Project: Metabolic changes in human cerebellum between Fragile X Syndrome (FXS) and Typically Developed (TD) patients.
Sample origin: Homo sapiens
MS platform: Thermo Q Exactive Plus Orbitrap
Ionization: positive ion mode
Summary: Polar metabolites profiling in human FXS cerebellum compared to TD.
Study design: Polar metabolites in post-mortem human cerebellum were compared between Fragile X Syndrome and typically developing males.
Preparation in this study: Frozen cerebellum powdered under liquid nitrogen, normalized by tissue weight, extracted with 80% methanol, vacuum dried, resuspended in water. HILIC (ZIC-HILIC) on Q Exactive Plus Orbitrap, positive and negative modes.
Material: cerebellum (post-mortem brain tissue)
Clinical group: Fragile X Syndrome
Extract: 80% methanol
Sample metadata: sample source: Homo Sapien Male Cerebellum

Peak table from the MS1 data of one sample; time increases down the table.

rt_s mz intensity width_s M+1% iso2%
652 230.248 2.1e4 23 - -
652 370.233 2.1e4 10 - -
652 143.118 2.1e4 32 - -
652 125.082 2.0e4 26 - -
652 240.988 1.7e4 12 - -
652 258.206 1.6e4 18 - -
653 124.087 4.5e4 88 - -
653 89.073 3.5e4 137 - -
653 226.994 2.7e4 13 - -
653 126.103 2.6e4 50 - -
653 158.165 2.5e4 54 - -
653 188.107 2.0e4 15 - -
653 142.097 1.9e4 10 - -
655 711.862 9.7e4 6 - -
655 664.607 7.2e4 16 - -
655 81.070 2.2e4 15 - -
655 78.956 2.1e4 44 - -
655 187.096 1.9e4 10 - -
656 830.422 8.4e4 45 86 -
656 115.095 2.7e4 19 - -
657 830.590 1.1e5 16 - -
657 712.149 7.2e4 19 - -
657 285.181 2.7e4 50 - -
657 176.092 2.5e4 22 - -
659 613.158 2.7e4 10 - -
659 300.906 2.6e4 62 - -
659 119.090 2.5e4 89 - -
659 87.045 2.3e4 25 - -
660 86.097 9.7e4 22 - -
660 263.087 6.9e4 12 - -
660 669.078 6.2e4 13 - -
660 827.921 4.0e4 16 - -
660 671.074 3.0e4 10 - -
660 137.025 2.4e4 34 - -
660 342.139 2.1e4 12 - -
662 112.018 3.7e4 83 - -
662 196.126 2.5e4 10 - -
662 230.175 2.5e4 89 - -
663 766.776 1.4e5 25 - -
663 621.442 9.0e4 13 - -
663 164.921 5.0e4 15 - -
663 124.041 4.4e4 45 - -
663 134.081 3.6e4 10 - -
663 88.079 3.4e4 31 - -
663 120.102 3.1e4 187 - -
663 180.894 2.8e4 12 - -
663 182.009 2.6e4 66 - -
663 209.154 2.5e4 19 - -
663 257.895 2.4e4 9 - -
663 238.943 2.3e4 9 - -
665 142.939 9.1e4 13 - -
665 664.673 6.7e4 15 - -
665 236.948 6.5e4 12 - -
665 828.088 5.6e4 31 - -
665 712.364 5.1e4 32 - -
665 767.238 5.0e4 12 - -
665 621.318 4.7e4 38 - -
665 258.929 4.6e4 16 - -
665 166.014 3.8e4 12 - -
665 621.192 3.8e4 18 - -
665 237.945 2.9e4 9 - -
666 444.031 7.9e4 13 - -
666 249.072 6.0e4 10 - -
666 664.540 4.3e4 18 - -
666 905.913 3.6e4 16 - -
666 141.102 2.9e4 37 - -
666 336.311 2.1e4 18 - -
668 830.339 7.7e4 10 - -
668 277.974 5.6e4 13 - -
668 126.078 2.5e4 12 - -
668 190.050 2.2e4 25 - -
668 96.064 1.8e4 12 - -
669 710.078 9.1e4 22 - -
669 713.149 4.5e4 10 - -
669 134.081 4.2e4 10 - -
669 392.287 2.9e4 44 - -
669 147.055 2.8e4 88 - -
669 212.164 2.5e4 7 - -
669 182.118 1.8e4 13 - -
671 712.078 9.3e4 23 - -
671 168.069 6.7e4 18 - -
671 710.220 6.6e4 38 - -
671 212.081 2.7e4 44 - -
671 213.148 2.3e4 13 - -
671 184.133 1.9e4 15 - -
672 709.791 7.5e4 10 - -
672 710.363 7.4e4 23 - -
672 828.255 6.2e4 22 - -
672 166.086 2.5e4 18 - -
672 181.122 2.4e4 18 - -
672 199.133 2.3e4 31 - -
672 168.102 2.2e4 19 - -
672 290.269 2.0e4 18 - -
674 828.422 4.5e4 37 - -
674 709.647 4.0e4 31 - -
674 229.236 2.6e4 12 - -
675 830.673 5.8e4 10 - -
675 88.079 4.1e4 39 - -
675 157.097 2.7e4 45 - -
675 753.517 2.6e4 22 - -
